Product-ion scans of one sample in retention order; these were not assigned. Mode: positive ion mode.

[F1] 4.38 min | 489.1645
dominant [over 70%]: 251.080 | major [30 to 70%]: 273.063 489.163 | minor [10 to 30%]: 145.016 255.052 291.074 361.116 | trace [up to 10%]: 163.028 164.029 207.053 229.040 252.081 274.067 299.080 317.089 362.120

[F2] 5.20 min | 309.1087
dominant [over 70%]: 181.061 | major [30 to 70%]: 145.016 163.027 273.062 | minor [10 to 30%]: 155.070 159.065 245.082 251.075 255.052 291.074 | trace [up to 10%]: 100.990 111.042 124.044 126.044 137.035 141.019 146.039 173.079 185.012 185.049 207.060 229.070

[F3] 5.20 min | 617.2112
dominant [over 70%]: 617.210 | major [30 to 70%]: 251.079 489.161 | minor [10 to 30%]: 273.065 361.115 490.161 | trace [up to 10%]: 145.017 255.055 274.066 291.074 317.092 339.111 362.120 491.166

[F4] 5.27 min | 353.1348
dominant [over 70%]: 155.070 251.079 273.063 | major [30 to 70%]: 145.017 163.027 181.061 289.111 291.073 | minor [10 to 30%]: 100.992 111.043 173.080 236.080 255.052 322.118 | trace [up to 10%]: 159.066 211.028 214.082 222.084 229.071 252.083 274.068 317.092

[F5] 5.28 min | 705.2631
dominant [over 70%]: 705.266 | major [30 to 70%]: 361.116 | minor [10 to 30%]: 251.080 273.062 489.164 | trace [up to 10%]: 163.027 252.085 255.052 274.066 291.077 317.088 339.110 362.118 363.112 471.148 472.155 490.169

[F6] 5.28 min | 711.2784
dominant [over 70%]: 711.281 | minor [10 to 30%]: 259.075 261.071 279.083 347.129 389.121 | trace [up to 10%]: 151.037 155.068 251.081 348.122 365.106 367.137 455.194 475.186 495.178 691.268 692.277 708.270 709.245

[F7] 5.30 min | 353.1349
dominant [over 70%]: 155.070 251.078 273.063 | major [30 to 70%]: 145.017 163.028 173.078 181.062 289.111 | minor [10 to 30%]: 100.991 111.044 214.085 236.080 252.081 255.051 291.076 | trace [up to 10%]: 124.046 127.074 137.055 159.063 185.011 274.066 339.108

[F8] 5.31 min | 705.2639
dominant [over 70%]: 705.263 | major [30 to 70%]: 361.115 | minor [10 to 30%]: 251.079 273.064 291.071 471.155 489.162 | trace [up to 10%]: 317.090 362.124

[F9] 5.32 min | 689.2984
dominant [over 70%]: 689.299 | trace [up to 10%]: 473.200

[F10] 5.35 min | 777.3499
dominant [over 70%]: 777.351

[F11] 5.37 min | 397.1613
dominant [over 70%]: 251.079 273.063 | major [30 to 70%]: 145.017 155.069 397.159 | minor [10 to 30%]: 111.044 163.027 173.079 181.062 236.079 252.081 255.054 274.066 291.071 361.117 | trace [up to 10%]: 100.989 113.059 156.070 261.127 289.109 317.085 362.117

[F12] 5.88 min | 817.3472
dominant [over 70%]: 817.346

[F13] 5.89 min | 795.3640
dominant [over 70%]: 155.070 173.080 217.107 433.206 | major [30 to 70%]: 389.179 | minor [10 to 30%]: 111.044 156.073 174.083 218.109 345.154 390.182 434.209 561.259 605.278 649.303 650.306 | trace [up to 10%]: 129.059 261.134 371.166 562.239 606.271 777.351

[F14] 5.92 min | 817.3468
dominant [over 70%]: 817.347 | trace [up to 10%]: 365.277

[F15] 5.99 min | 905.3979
dominant [over 70%]: 905.397 | trace [up to 10%]: 365.272

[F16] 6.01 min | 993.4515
dominant [over 70%]: 993.451

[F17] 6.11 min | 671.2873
dominant [over 70%]: 671.287

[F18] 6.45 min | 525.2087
dominant [over 70%]: 251.080 | major [30 to 70%]: 111.046 155.071 173.080 273.062 361.117 489.161 | minor [10 to 30%]: 101.062 145.016 163.029 217.108 252.080 253.076 255.051 274.067 291.076 322.119 362.121 397.156 430.166 430.664 471.151

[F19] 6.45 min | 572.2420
dominant [over 70%]: 572.243 | major [30 to 70%]: 155.070 173.080 251.080 273.064 361.116 | minor [10 to 30%]: 111.044 217.107 255.053 291.073 430.168 430.663 489.166 | trace [up to 10%]: 145.018 156.075 163.028 252.084 317.089 322.119 362.116 408.151 490.168

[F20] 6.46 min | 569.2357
dominant [over 70%]: 155.070 251.079 | major [30 to 70%]: 111.043 173.080 217.107 273.064 361.115 430.166 | minor [10 to 30%]: 156.073 255.053 291.073 300.104 322.114 362.118 408.151 430.665 489.164 | trace [up to 10%]: 174.084 344.130 431.170 452.174 471.153

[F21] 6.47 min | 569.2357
dominant [over 70%]: 155.070 | major [30 to 70%]: 111.044 173.080 251.079 273.063 361.116 430.168 | minor [10 to 30%]: 145.018 156.074 181.061 217.106 236.080 255.054 289.111 291.074 317.091 322.114 344.130 362.122 408.152 430.667 489.163

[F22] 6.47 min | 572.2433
dominant [over 70%]: 572.243 | major [30 to 70%]: 155.068 173.079 217.105 251.080 273.063 361.113 | minor [10 to 30%]: 111.044 156.071 252.082 259.068 274.070 291.074 322.121 362.124 430.167 430.669 471.153 489.162 | trace [up to 10%]: 145.017 181.061 490.162

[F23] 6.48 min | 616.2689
dominant [over 70%]: 616.270 | minor [10 to 30%]: 155.069 613.764 | trace [up to 10%]: 111.044 145.014 156.071 173.079 174.082 217.106 251.080 252.086 273.064 289.111 291.075 317.092 339.106 361.115 362.119 466.206 489.164 613.261 614.265

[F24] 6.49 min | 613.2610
dominant [over 70%]: 613.261 | major [30 to 70%]: 155.069 251.081 273.065 361.117 | minor [10 to 30%]: 111.043 163.028 173.081 217.106 261.130 291.073 489.166 490.164 | trace [up to 10%]: 156.074 255.055 274.065 280.101 362.120 388.659 433.206 434.208 552.747

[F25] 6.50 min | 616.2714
dominant [over 70%]: 616.270 | minor [10 to 30%]: 155.069 613.763 614.262 | trace [up to 10%]: 111.046 145.019 173.083 181.056 217.105 251.081 259.073 261.133 273.065 291.073 317.093 358.151 361.119 388.167 433.205 489.167 613.263 614.747

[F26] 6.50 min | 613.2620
dominant [over 70%]: 155.069 613.265 | major [30 to 70%]: 173.080 251.079 273.063 361.119 | minor [10 to 30%]: 111.044 217.107 261.134 291.074 430.671 433.208 489.165 611.307 | trace [up to 10%]: 145.018 156.074 252.083 255.053 289.086 339.110 408.153 466.207

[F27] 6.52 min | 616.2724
dominant [over 70%]: 616.275 | minor [10 to 30%]: 613.263 614.272 | trace [up to 10%]: 145.018 155.070 173.079 217.107 251.081 273.066 361.118 489.161 613.763

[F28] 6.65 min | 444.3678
dominant [over 70%]: 307.262 | major [30 to 70%]: 444.367 | minor [10 to 30%]: 99.044 245.224 263.236 308.263 325.273 | trace [up to 10%]: 95.086 107.085 109.101 113.059 121.100 133.101 135.118 147.116 161.133 175.147 225.186 246.227 323.257 326.274

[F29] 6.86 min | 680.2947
dominant [over 70%]: 680.293 | trace [up to 10%]: 111.045 155.069 156.075 173.079 174.083 217.107 251.077 259.073 261.128 273.065 322.115 323.117 361.118 408.154 422.193 430.170 430.666 489.162 530.244 538.212 539.220

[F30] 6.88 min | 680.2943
dominant [over 70%]: 680.293 | minor [10 to 30%]: 155.070 | trace [up to 10%]: 111.044 156.074 173.080 174.084 217.108 251.081 261.129 273.064 291.076 322.116 361.115 362.121 389.176 408.153 430.168 433.204 489.166 490.167 538.217 613.263

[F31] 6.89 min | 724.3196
dominant [over 70%]: 724.321 | trace [up to 10%]: 111.042 155.070 173.081 174.085 199.098 217.108 251.077 273.065 291.072 361.117 433.205 466.206 471.162 489.156 574.252 574.768 660.296 721.313 721.807 722.311 722.805

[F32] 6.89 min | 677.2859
dominant [over 70%]: 155.069 | major [30 to 70%]: 173.080 217.107 251.080 361.117 | minor [10 to 30%]: 111.043 156.075 261.131 273.062 322.121 362.123 371.162 389.184 408.147 430.168 430.668 433.204 471.153 489.164 516.210 538.219 538.717

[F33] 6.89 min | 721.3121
dominant [over 70%]: 155.069 721.310 | major [30 to 70%]: 173.080 273.065 361.115 | minor [10 to 30%]: 111.045 217.107 251.081 261.140 291.075 317.086 344.126 358.161 389.179 433.199 466.203 471.149 489.160 574.766 660.791

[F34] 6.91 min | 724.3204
dominant [over 70%]: 724.319 | trace [up to 10%]: 111.042 155.070 173.081 217.106 251.078 261.125 273.066 361.112 489.167 660.802 721.309 721.818 722.314 722.815

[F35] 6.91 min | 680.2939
dominant [over 70%]: 680.293 | minor [10 to 30%]: 155.069 361.118 | trace [up to 10%]: 111.045 156.070 173.078 217.109 273.063 489.162

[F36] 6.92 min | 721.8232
dominant [over 70%]: 155.069 721.815 | major [30 to 70%]: 111.042 217.104 251.079 261.136 273.064 361.114 433.205 489.174

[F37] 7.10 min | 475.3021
dominant [over 70%]: 405.160 | major [30 to 70%]: 369.139 387.148 423.170 | minor [10 to 30%]: 351.129 352.131 406.161 | trace [up to 10%]: 353.123 370.139 388.149 389.146 407.156 424.178 428.183

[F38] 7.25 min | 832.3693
dominant [over 70%]: 832.369 | minor [10 to 30%]: 155.068 173.080 | trace [up to 10%]: 829.858 830.348

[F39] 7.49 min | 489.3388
dominant [over 70%]: 489.338 | minor [10 to 30%]: 365.145 383.154 | trace [up to 10%]: 401.164 419.176 420.179 437.182

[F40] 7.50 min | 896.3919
dominant [over 70%]: 896.393 | minor [10 to 30%]: 155.070 | trace [up to 10%]: 173.081 174.084 217.106 218.109 261.135 361.113 433.205 489.161 552.246 649.291 660.292 705.254

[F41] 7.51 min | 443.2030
dominant [over 70%]: 443.203 | minor [10 to 30%]: 142.938 363.246 | trace [up to 10%]: 419.173

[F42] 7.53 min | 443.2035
dominant [over 70%]: 443.203 | major [30 to 70%]: 142.938 | trace [up to 10%]: 133.088 363.243 365.152 370.200 370.696 383.153 401.164 437.186

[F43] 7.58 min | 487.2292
dominant [over 70%]: 487.229 | minor [10 to 30%]: 383.153 401.163 419.174 | trace [up to 10%]: 142.938 363.248 365.141 367.283 368.285 383.272 384.157 402.166 407.275 420.177 437.191 438.195

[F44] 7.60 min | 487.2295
dominant [over 70%]: 487.230 | major [30 to 70%]: 419.174 | minor [10 to 30%]: 133.083 142.938 365.143 383.152 401.166 420.179 421.167 437.187 | trace [up to 10%]: 366.149 367.281 384.161 402.173 407.277 424.179 438.186

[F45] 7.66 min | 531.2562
dominant [over 70%]: 531.256 | minor [10 to 30%]: 411.305 | trace [up to 10%]: 142.940 412.302 451.295

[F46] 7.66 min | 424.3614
dominant [over 70%]: 307.262 | minor [10 to 30%]: 308.265 | trace [up to 10%]: 95.086

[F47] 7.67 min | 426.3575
dominant [over 70%]: 307.263 | minor [10 to 30%]: 308.265 426.357 | trace [up to 10%]: 95.086 109.101 137.132

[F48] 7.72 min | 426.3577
dominant [over 70%]: 322.309 | major [30 to 70%]: 307.261 323.311 | minor [10 to 30%]: 308.264 | trace [up to 10%]: 95.085 109.100 426.356

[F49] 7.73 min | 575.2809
dominant [over 70%]: 575.281 | trace [up to 10%]: 455.329 495.325

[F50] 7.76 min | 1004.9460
dominant [over 70%]: 1004.944 | minor [10 to 30%]: 155.070 173.081 433.207 | trace [up to 10%]: 217.103 430.166 466.212

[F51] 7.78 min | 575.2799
dominant [over 70%]: 575.281 | trace [up to 10%]: 455.334 495.326 572.347

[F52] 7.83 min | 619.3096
dominant [over 70%]: 619.309 | trace [up to 10%]: 142.937 151.035 239.089 265.105 499.358 500.367 539.345 540.353

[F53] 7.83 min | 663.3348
dominant [over 70%]: 663.335 | trace [up to 10%]: 371.165 543.384 544.389 563.401 583.382

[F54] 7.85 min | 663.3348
dominant [over 70%]: 663.334 | trace [up to 10%]: 239.084 543.385 544.386 583.386 661.072

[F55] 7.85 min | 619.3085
dominant [over 70%]: 619.308 | trace [up to 10%]: 133.086 499.354 500.356 539.357 617.361

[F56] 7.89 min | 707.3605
dominant [over 70%]: 707.360 | trace [up to 10%]: 587.413 607.426

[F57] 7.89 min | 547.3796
dominant [over 70%]: 547.379 | trace [up to 10%]: 215.130 216.131

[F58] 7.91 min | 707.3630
dominant [over 70%]: 707.363 | trace [up to 10%]: 587.417 588.422 606.429 607.443 705.432

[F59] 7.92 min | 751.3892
dominant [over 70%]: 751.390 | trace [up to 10%]: 283.268 402.346 631.435 650.458 651.459

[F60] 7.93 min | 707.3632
dominant [over 70%]: 707.363 | trace [up to 10%]: 587.411 588.419 607.440

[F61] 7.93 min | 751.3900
dominant [over 70%]: 751.390 | trace [up to 10%]: 402.361 631.445 649.456 650.453 651.452

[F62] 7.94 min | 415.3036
dominant [over 70%]: 415.303 | minor [10 to 30%]: 281.244 295.263 | trace [up to 10%]: 296.267

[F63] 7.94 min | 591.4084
dominant [over 70%]: 591.407 | trace [up to 10%]: 589.312

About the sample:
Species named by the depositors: Homo sapiens
MS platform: maXis
Health: asthma
Material: child mattress dust
Study: Mattress Dust
